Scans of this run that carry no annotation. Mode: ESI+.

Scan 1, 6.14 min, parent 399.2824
- <10%: 397.3217; 355.2276; 345.2745; 329.1566; 323.2639; 301.1653; 294.3399; 279.0942; 261.2407; 259.2393; 256.0226; 235.1672; 217.1973; 204.1381; 160.9828; 143.0875; 143.0090; 125.0038; 115.0890; 105.0665; 93.0700; 89.0819
- 10-50%: 381.3093; 300.1667; 243.1011; 200.0753; 105.0333; 101.0961; 98.9832
- >50%: 299.1631; 199.0737; 163.0759

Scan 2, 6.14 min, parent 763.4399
- <10%: 760.2309; 729.2372; 663.3569; 593.2746; 584.3062; 539.3433; 521.3409; 482.2887; 437.0868; 435.0871; 417.0739; 403.2964; 390.1849; 377.1161; 367.1501; 366.1389; 365.0638; 362.1181; 322.1888; 322.1411; 321.1481; 319.0418; 283.0240; 247.0641; 223.1772; 221.0550; 179.0073; 163.0794; 147.0771; 146.9824; 145.1003; 125.0962; 105.0382
- 10-50%: 422.2398; 365.1360
- >50%: 421.2326

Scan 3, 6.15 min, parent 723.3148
- <10%: 384.1146; 227.1284; 189.1141
- 10-50%: 383.1122; 382.1127
- >50%: 381.1102

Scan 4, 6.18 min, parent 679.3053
- <10%: 367.1433; 338.1095; 337.2020; 319.1981
- 10-50%: 366.1397; 337.1056
- >50%: 365.1356

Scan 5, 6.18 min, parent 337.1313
- 10-50%: 335.3409; 310.0535; 298.0211; 295.2341; 293.0345; 275.1718; 257.9729; 257.2485; 252.2316; 245.0681; 237.1559; 222.0467; 219.1764; 219.1373; 180.0094; 163.0756; 158.0822; 139.1432; 136.0508; 133.0986; 124.9915; 116.1106; 109.1049; 105.0337
- >50%: 335.2169; 321.2388; 320.2519

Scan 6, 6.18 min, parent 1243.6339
- 10-50%: 1241.5728; 1240.6580; 1240.5891; 1239.5773; 1125.4875; 1026.4495; 1003.4617; 884.4136; 883.4124; 823.3884; 805.3734; 763.3502; 621.3444; 501.2898; 441.2729; 421.2346; 371.2086; 365.1354; 285.1670; 247.1422; 243.1372; 243.1097; 220.1242; 219.1175; 200.1493; 186.1373; 163.1136; 107.0854
- >50%: 1184.5045; 1183.5194; 1124.4967; 1123.4906; 1064.4880; 1063.4713; 943.4293; 561.3226

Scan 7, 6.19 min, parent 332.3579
- <10%: 322.1456; 315.2722; 313.1877; 293.2013; 292.1605; 288.2351; 280.8969; 276.1951; 269.2477; 256.1972; 253.1545; 247.2110; 247.1079; 240.2675; 235.1974; 221.1086; 212.2386; 191.9432; 189.1302; 157.0914; 148.9733; 145.1111; 129.0685; 122.8601; 120.9088; 119.0881; 118.0662; 114.9566; 106.0365; 105.0664; 98.0685; 97.1022
- 10-50%: 150.0633; 105.0327; 91.0542
- >50%: 149.0604

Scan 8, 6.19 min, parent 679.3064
- <10%: 677.4514; 367.1431; 338.1093; 337.2036; 319.1924
- 10-50%: 366.1400; 337.1053
- >50%: 365.1364

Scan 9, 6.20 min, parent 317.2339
- <10%: 315.1786; 298.1446; 293.2693; 286.1931; 280.2274; 263.2404; 263.0558; 257.1555; 237.2171; 219.2087; 218.0798; 189.1660; 188.9743; 179.1780; 177.1664; 175.1490; 167.1348; 165.1645; 163.1440; 155.1487; 147.1226; 139.1079; 134.1028; 125.1360; 125.0937; 111.1127; 111.0803; 111.0112; 101.0560; 97.0982; 88.8867
- 10-50%: 245.2194; 150.0622; 106.0365; 105.0329
- >50%: 149.0594

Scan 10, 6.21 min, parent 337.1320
- <10%: 316.1572; 311.0450; 296.1666; 295.1720; 263.2429; 257.2198; 249.2126; 236.1710; 234.9322; 218.0681; 193.0162; 179.1861; 177.0860; 171.0984; 163.0740; 158.0222; 155.0051; 132.9656; 113.0609; 105.0291; 99.0435; 91.0535
- 10-50%: 335.2959; 322.2919; 320.1904; 319.1920; 302.1851; 255.9809; 245.2257; 229.1507; 229.0725; 209.0558; 203.0796; 178.9945; 133.1032
- >50%: 335.1246

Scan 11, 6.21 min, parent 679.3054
- <10%: 642.4011; 641.3901; 367.1391; 338.1068; 107.0883
- 10-50%: 366.1389; 337.1048
- >50%: 365.1362

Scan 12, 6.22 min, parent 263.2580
- <10%: 261.1824; 250.1519; 247.2392; 246.2263; 229.1868; 219.2130; 207.1314; 189.1639; 185.0294; 179.1834; 173.1303; 165.1640; 163.1495; 159.1188; 152.0588; 141.0682; 125.0914; 121.1002; 119.0868; 95.0840; 92.0580
- 10-50%: 245.2249; 241.1080; 209.1564; 177.1623; 175.1525; 161.1336; 135.1173; 113.0947; 109.1024; 93.0814; 91.0510
- >50%: 261.1093

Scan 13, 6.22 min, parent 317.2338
- <10%: 301.2872; 283.1941; 283.1440; 277.1640; 276.1784; 274.1503; 246.2328; 246.1899; 234.1648; 221.2238; 221.1913; 193.1543; 190.1734; 179.1781; 179.1407; 169.1224; 159.1138; 155.0398; 151.0797; 137.1353; 136.1203; 133.0972; 125.1338; 109.0986; 107.0397
- 10-50%: 315.1858; 306.1310; 280.3274; 263.2375; 245.2278; 163.1466; 161.1329; 150.0645; 111.1181
- >50%: 149.0604; 105.0332

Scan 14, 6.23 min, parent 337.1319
- <10%: 335.2585; 321.2363; 319.1764; 318.2464; 317.2177; 307.2522; 303.2610; 297.1637; 294.2712; 283.2410; 256.1336; 247.2298; 235.1734; 223.0943; 218.0710; 208.1800; 193.9703; 189.1630; 173.0884; 165.1283; 163.0806; 151.0822; 150.0648; 137.9077; 128.9861; 127.0717; 123.1157; 108.0380; 105.0406; 97.0689
- 10-50%: 335.1966; 313.1771; 295.1664; 237.1039; 142.0902
- >50%: 335.1276

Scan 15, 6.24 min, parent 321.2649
- 10-50%: 319.1831; 313.1103; 306.2250; 304.2277; 303.2316; 298.1481; 296.7011; 283.2611; 281.2462; 279.1004; 277.2303; 271.0875; 262.0411; 251.0458; 221.1913; 208.9437; 207.1400; 189.0783; 167.1535; 165.1667; 153.1690; 145.0728; 133.1009; 121.0969
- >50%: 313.1595; 283.1038; 263.2358; 245.2271

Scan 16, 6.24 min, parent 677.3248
- <10%: 367.1476; 343.1559; 338.1069; 307.2626; 303.1864; 298.2511; 279.1303; 277.2236; 163.0787; 105.0335
- 10-50%: 366.1380; 337.1043
- >50%: 365.1361

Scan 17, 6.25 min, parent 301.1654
- 10-50%: 298.0760; 284.1988; 281.2236; 268.1657; 265.1463; 263.2300; 261.1125; 258.2522; 250.1016; 245.2338; 239.1273; 239.0826; 237.2151; 221.2180; 213.1113; 205.1987; 201.1858; 176.1623; 171.0100; 169.0562; 163.0794; 163.0451; 161.1301; 139.1472; 137.1126; 118.9970; 113.0609; 110.0998; 109.1007; 107.0833; 105.0317; 95.0831
- >50%: 297.0628; 275.1519; 245.0804; 135.1194

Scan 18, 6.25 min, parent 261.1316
- 10-50%: 259.1493; 259.0693; 257.1369; 253.0691; 247.2361; 241.1128; 240.9955; 217.0681; 215.1333; 207.0627; 177.1624; 167.1092; 165.1631; 135.0762; 123.1137
- >50%: 245.2258

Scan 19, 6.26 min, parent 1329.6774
- 10-50%: 1327.6714; 1325.6154; 1272.5536; 1271.5509; 1212.5205; 1211.5303; 1150.5068; 1149.5192; 1130.8557; 1091.4823; 1090.5175; 1089.5013; 1030.4833; 1029.4662; 910.4165; 909.4302; 768.4050; 767.3849; 709.4058; 647.3423; 531.3338; 528.3251; 407.2734; 308.1799; 287.1774; 271.1465; 243.1174; 206.1083; 195.1203; 161.0987; 155.0905; 129.0697
- >50%: 1270.5538; 1269.5511; 1210.5304; 1209.5300

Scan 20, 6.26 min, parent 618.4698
- <10%: 611.4006; 602.4179; 597.4652; 448.7609; 445.3404; 389.6975; 365.1403; 338.2411; 264.1178; 261.1059; 245.1584; 226.1002; 221.1647; 183.1385; 179.0025; 127.0919; 116.0828; 109.0654; 106.0386
- 10-50%: 601.4144; 600.4108; 457.3737; 456.3679; 425.3321; 402.3392; 339.1038; 338.1043; 322.2404; 321.2355; 301.1390; 138.0903; 126.0913; 94.0663
- >50%: 439.3621; 438.3565; 337.1027

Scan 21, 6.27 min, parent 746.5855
- <10%: 744.5413; 731.5575; 731.5075; 730.5041; 727.4795; 713.2502; 709.4429; 702.2750; 593.0898; 564.2430; 498.0725; 447.3343; 417.2087; 415.2324; 409.2308; 406.2800; 404.2943; 403.2862; 401.2184; 397.2363; 395.9195; 366.1509; 325.6773; 309.1899; 296.3485; 294.7216; 221.1451; 217.0710; 189.0810; 177.1088; 133.0826; 105.0684; 97.0650
- 10-50%: 729.4954; 228.2047
- >50%: 227.1997

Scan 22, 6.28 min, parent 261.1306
- >50%: 259.0903; 258.7686; 245.2456; 245.2238; 241.1128; 211.1336; 206.0997; 193.1157; 163.0248; 142.0499; 137.0917; 125.9848; 123.0784; 115.0846; 111.0113; 109.1028; 95.0831

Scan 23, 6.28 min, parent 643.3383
- <10%: 641.4368; 641.3834; 492.2121; 367.1449; 301.1335; 228.2050; 178.1178
- 10-50%: 366.1414; 227.2011
- >50%: 365.1360

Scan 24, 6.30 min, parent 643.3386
- <10%: 641.4418; 367.1411; 228.2039; 133.0890; 119.0880
- 10-50%: 366.1392; 227.1998
- >50%: 365.1356

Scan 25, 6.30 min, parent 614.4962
- <10%: 599.4315; 338.1053; 301.1383; 271.2246; 133.0850
- 10-50%: 598.4211; 597.4200; 337.1035; 228.2027
- >50%: 227.2002

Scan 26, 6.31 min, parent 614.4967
- <10%: 599.4266; 598.4235; 595.3986; 360.2898; 359.2787; 338.1085; 309.1906; 301.1403; 271.2232; 265.1586; 177.1121; 133.0851
- 10-50%: 597.4209; 337.1054; 228.2046
- >50%: 227.2007

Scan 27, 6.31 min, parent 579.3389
- <10%: 577.3812
- 10-50%: 576.3770; 302.1451
- >50%: 301.1414

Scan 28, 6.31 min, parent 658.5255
- <10%: 640.4754; 639.4655; 619.3981; 618.2776; 569.8293; 533.2970; 479.4323; 471.3195; 466.3497; 462.3054; 419.2171; 383.1997; 381.1122; 337.1029; 290.2096; 261.0475; 235.0571; 233.0678; 230.1751; 221.1363; 215.1705; 189.1657; 177.1083; 163.0831; 157.1239; 149.0586; 131.0764; 119.0902; 114.0992
- 10-50%: 656.5005; 642.4530; 641.4468; 366.1424; 365.1380; 228.2047
- >50%: 227.2000

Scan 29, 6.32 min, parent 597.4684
- <10%: 595.3308; 573.2944; 471.3046; 459.7270; 420.2558; 415.2534; 411.2038; 317.2040; 317.1124; 284.1652; 265.1560; 239.1440; 237.1314; 226.0941; 207.1399; 177.1073; 175.1031; 172.0880; 159.0812; 155.0868; 154.0709; 147.1151; 130.0722; 124.9892
- 10-50%: 595.4074; 578.3959; 577.3877; 377.8612; 320.2250; 319.2225; 301.1469; 228.2011; 197.1314; 146.0923; 133.0871
- >50%: 227.2003

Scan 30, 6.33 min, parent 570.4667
- <10%: 567.2200; 560.3646; 557.4772; 557.3203; 555.3969; 551.4254; 533.3395; 432.2200; 403.3067; 359.2765; 358.7923; 337.1141; 335.2113; 277.1046; 271.2250; 265.1605; 221.1504; 210.1180; 192.1059; 180.1029; 177.1176; 175.1032; 165.1284; 163.0743; 161.0685; 153.1297; 139.1057; 134.0914; 133.0863; 124.0797; 123.9446; 95.0860
- 10-50%: 554.4006; 553.3931; 228.2030
- >50%: 227.2011

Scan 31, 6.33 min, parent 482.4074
- <10%: 467.3521; 466.3516; 463.3697; 359.2728; 283.1773; 141.1130; 133.0857
- 10-50%: 465.3425; 228.2045
- >50%: 227.2006

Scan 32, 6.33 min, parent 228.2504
- 10-50%: 215.0168; 210.1642; 203.0202; 181.9406; 174.9822; 173.1330; 169.1639; 167.0938; 148.0599; 142.9661; 121.0051; 116.1020; 114.0865; 109.0998; 109.0676; 102.0929
- >50%: 208.0568; 195.1102; 181.9674; 171.1022; 163.9391; 159.1565; 143.9543; 137.9661

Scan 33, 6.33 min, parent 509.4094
- <10%: 507.3025; 495.3499; 493.3421; 491.3552; 481.8343; 437.1870; 425.2884; 397.2698; 371.1667; 370.2059; 369.1700; 362.1271; 355.2048; 341.2157; 336.7893; 325.3237; 323.1815; 315.2495; 304.1655; 301.1390; 299.1378; 263.2398; 239.1411; 239.0920; 233.1499; 221.1530; 199.1269; 198.8801; 179.1410; 165.0799; 134.1075; 133.0849; 107.0838; 105.0399
- 10-50%: 228.2034
- >50%: 227.2000

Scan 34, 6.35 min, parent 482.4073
- <10%: 479.3062; 475.3014; 407.3226; 393.2932; 373.2532; 366.1506; 359.2744; 334.1455; 296.1707; 233.1499; 228.2057; 227.1597; 213.0330; 177.1141; 173.0728; 159.1165; 147.0769; 121.1013; 99.0415
- 10-50%: 479.3739; 465.3490; 465.1699; 463.3596; 437.2409; 434.2196; 429.3117; 381.2972; 331.2118; 318.9811; 235.1365; 227.1388; 197.1092; 166.0878; 164.1080; 141.1122
- >50%: 227.2011

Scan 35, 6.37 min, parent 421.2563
- <10%: 406.3520; 405.3109; 402.2743; 393.2299; 371.2181; 341.1644; 321.2880; 319.2900; 318.2393; 300.0805; 287.1357; 286.1797; 274.2589; 240.9800; 239.1455; 235.1638; 235.1120; 227.1964; 221.0760; 198.0285; 195.0795; 190.1185; 185.1376; 170.0856; 164.0757; 163.0733; 149.0898; 143.0676; 134.1005; 125.0648; 123.0784; 105.0334
- 10-50%: 419.2717; 342.2699
- >50%: 341.2670

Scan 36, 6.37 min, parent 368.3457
- <10%: 359.2102; 352.3102; 351.2996; 350.1454; 348.2024; 347.2088; 336.1545; 333.2773; 328.1973; 309.2383; 298.2373; 293.2047; 283.0436; 275.1943; 263.2461; 260.2066; 247.1985; 227.1187; 193.1598; 163.1441; 163.0806; 160.1236; 151.1579; 142.0901; 140.8817; 139.0072; 135.1109; 119.0902; 109.1004; 107.0888
- 10-50%: 365.1341; 350.3051; 345.2129; 307.2664
- >50%: 366.1399; 106.0860

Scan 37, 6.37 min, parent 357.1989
- <10%: 355.2849; 354.2983; 353.2101; 338.3507; 333.8656; 325.3221; 323.2616; 299.0551; 279.1702; 266.2546; 261.1246; 232.1854; 209.1967; 201.1716; 201.0701; 179.1355; 178.0996; 164.0821; 159.0812; 155.1091; 149.0598; 126.1031; 122.1317; 120.0544; 109.1048; 91.0573
- 10-50%: 177.0924; 119.0497; 105.0331
- >50%: 163.0753

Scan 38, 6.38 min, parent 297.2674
- <10%: 262.2225; 261.2221; 243.2106; 233.2272; 185.1465; 177.1665; 170.1618; 167.1400; 151.1510; 139.1092; 125.0626; 123.1183; 121.1005; 109.1026; 95.0858
- 10-50%: 279.2312; 252.2395; 184.1413; 169.1580; 141.1276
- >50%: 251.2363; 183.1384

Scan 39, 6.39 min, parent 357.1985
- <10%: 355.2727; 355.1805; 355.1216; 343.2192; 338.3438; 337.1577; 335.1637; 331.2876; 319.2262; 312.1680; 300.1594; 299.1204; 294.7249; 286.0115; 272.1524; 265.2531; 264.2050; 224.0748; 223.1739; 215.0224; 191.0682; 185.1539; 179.1009; 178.0939; 176.1069; 165.1590; 164.0769; 161.1340; 121.1012; 120.0511; 105.0674; 91.0545
- 10-50%: 177.0920; 119.0484; 105.0334
- >50%: 163.0757

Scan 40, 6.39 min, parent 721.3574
- <10%: 719.3120; 706.4937; 705.4682; 633.5978; 571.2730; 568.2500; 556.2288; 541.2418; 529.2551; 511.1265; 468.1934; 438.2266; 426.9543; 421.2182; 406.0875; 387.2444; 381.1605; 376.2415; 341.2626; 293.2455; 264.2083; 262.1601; 257.1209; 243.0988; 229.1507; 221.1558; 207.1044; 184.0706; 179.1248; 177.0898; 141.0658; 111.0426
- 10-50%: 380.1561; 366.1389
- >50%: 379.1529; 365.1373

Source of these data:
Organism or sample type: Homo sapiens
Acquired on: maXis
Study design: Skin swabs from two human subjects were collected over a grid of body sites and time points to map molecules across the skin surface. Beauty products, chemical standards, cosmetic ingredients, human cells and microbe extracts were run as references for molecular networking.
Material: skin swab
Project: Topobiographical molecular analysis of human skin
